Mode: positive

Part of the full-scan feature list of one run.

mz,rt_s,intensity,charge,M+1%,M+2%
301.072,295,2.5e1,-,-,-
171.992,295,1.4e1,-,-,-
115.967,296,1.4e1,-,-,-
607.164,296,1.3e1,-,-,-
236.951,296,8.1e0,-,-,-
102.016,296,7.1e0,-,-,-
111.519,296,7.1e0,-,-,-
597.149,296,4.6e0,-,-,-
187.954,297,5.1e0,-,-,-
154.997,297,1.5e1,-,-,-
140.951,297,3.0e0,-,-,-
182.989,298,1.3e1,-,-,-
156.973,298,1.5e1,-,-,-
114.970,299,1.1e1,-,-,-
183.188,299,9.1e0,-,-,-
110.019,299,2.3e1,-,-,-
100.509,299,1.2e1,-,-,-
758.233,299,5.1e0,-,-,-
594.274,300,2.7e1,-,-,-
578.153,300,2.3e1,-,-,-
143.040,300,5.1e0,-,-,-
733.251,301,4.1e0,-,-,-
129.954,301,4.1e0,-,-,-
112.965,302,1.5e1,-,-,-
655.184,303,3.8e1,-,-,-
115.970,303,1.3e1,-,-,-
351.085,304,7.1e0,-,-,-
142.960,304,5.1e0,-,-,-
156.972,304,1.6e1,-,-,-
100.510,305,1.9e1,-,-,-
509.136,305,1.9e1,-,-,-
145.934,305,1.6e1,-,-,-
111.523,305,1.1e1,-,-,-
102.015,305,6.1e0,-,-,-
169.979,306,1.3e1,-,-,-
112.516,306,4.1e0,-,-,-
569.190,307,2.4e1,-,-,-
627.188,307,1.6e1,-,-,-
303.890,307,7.1e0,-,-,-
114.974,307,1.4e1,-,-,-
117.963,307,9.1e0,-,-,-
742.690,308,7.1e0,-,-,-
143.963,308,1.1e1,-,-,-
111.985,309,1.9e1,-,-,-
838.417,309,1.4e1,-,-,-
112.961,310,1.3e1,-,-,-
825.087,310,7.1e0,-,-,-
333.135,311,7.1e0,-,-,-
799.173,311,3.8e1,-,-,-
202.957,311,4.1e0,-,-,-
115.966,312,1.5e1,-,-,-
258.889,312,1.0e1,-,-,-
391.276,312,6.8e0,-,-,-
504.184,312,2.2e1,-,-,-
311.135,312,5.9e0,-,-,-
778.065,312,4.1e0,-,-,-
199.990,313,1.0e1,-,-,-
184.985,313,9.1e0,-,-,-
625.186,313,6.1e0,-,-,-
538.233,313,1.3e1,-,-,-
105.035,314,1.8e1,-,-,-
303.886,314,4.1e0,-,-,-
159.968,316,1.6e1,-,-,-
550.239,316,2.4e1,-,-,-
114.978,317,1.5e1,-,-,-
713.241,317,5.1e0,-,-,-
547.052,317,2.1e1,-,-,-
633.084,318,4.1e1,-,-,-
522.242,318,2.4e1,-,-,-
587.087,318,1.7e1,-,-,-
558.063,319,2.2e1,-,-,-
800.156,320,1.5e1,-,-,-
948.103,320,7.1e0,-,-,-
815.199,321,3.8e1,-,-,-
156.967,321,1.1e1,-,-,-
802.196,321,6.1e0,-,-,-
140.964,321,5.4e0,-,-,-
115.969,322,1.6e1,-,-,-
111.983,322,1.4e1,-,-,-
100.507,322,1.2e1,-,-,-
141.960,323,3.5e1,-,-,-
171.994,323,1.7e1,-,-,-
741.191,323,1.5e1,-,-,-
112.961,324,1.3e1,-,-,-
159.965,324,1.3e1,-,-,-
236.939,324,1.1e1,-,-,-
110.019,325,2.0e1,-,-,-
111.518,325,8.1e0,-,-,-
520.240,325,3.0e1,-,-,-
117.937,325,1.1e1,-,-,-
102.029,325,8.1e0,-,-,-
154.989,326,1.6e1,-,-,-
145.928,326,1.3e1,-,-,-
184.980,326,1.3e1,-,-,-
202.954,327,5.1e0,-,-,-
236.174,327,4.1e0,-,-,-
159.968,327,1.7e1,-,-,-
149.023,327,9.1e0,-,-,-
100.013,327,7.1e0,-,-,-
685.184,328,2.1e1,-,-,-
